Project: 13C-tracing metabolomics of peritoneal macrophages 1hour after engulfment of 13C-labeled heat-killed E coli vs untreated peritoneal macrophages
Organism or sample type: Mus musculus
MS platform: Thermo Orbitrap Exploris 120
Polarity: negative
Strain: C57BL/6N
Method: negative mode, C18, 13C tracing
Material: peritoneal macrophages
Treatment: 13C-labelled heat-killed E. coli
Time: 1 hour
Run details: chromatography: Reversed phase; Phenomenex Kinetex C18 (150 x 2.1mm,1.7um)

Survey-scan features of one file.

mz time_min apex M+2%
640.905 0.67 1.1e5 -
606.825 0.67 1.1e5 -
71.011 0.67 9.2e5 -
360.990 0.67 5.6e5 -
422.949 0.67 3.4e5 -
452.938 0.67 3.4e5 -
442.993 0.67 3.4e5 -
534.941 0.67 3.2e5 -
476.899 0.67 2.6e5 -
128.981 0.67 2.3e5 -
488.920 0.67 2.0e5 -
768.816 0.67 2.0e5 -
406.917 0.67 1.9e5 -
428.977 0.67 1.8e5 -
898.740 0.67 1.7e5 -
446.910 0.67 1.6e5 -
318.979 0.67 1.5e5 -
656.823 0.67 1.5e5 -
600.913 0.67 1.4e5 -
486.893 0.67 1.4e5 -
548.900 0.67 1.4e5 -
388.984 0.67 1.3e5 -
424.943 0.67 1.3e5 -
471.898 0.67 1.1e5 -
156.991 0.68 9.3e5 -
344.958 0.68 8.3e5 -
532.926 0.68 5.5e5 -
450.923 0.68 5.2e5 -
278.987 0.68 3.4e5 -
686.812 0.68 3.4e5 -
412.946 0.68 2.8e5 -
726.805 0.68 2.8e5 -
494.949 0.68 2.5e5 -
158.939 0.68 2.3e5 -
346.974 0.68 2.2e5 -
816.739 0.68 1.9e5 -
648.835 0.68 1.7e5 -
500.861 0.68 1.7e5 -
342.940 0.68 1.6e5 -
506.889 0.68 1.6e5 -
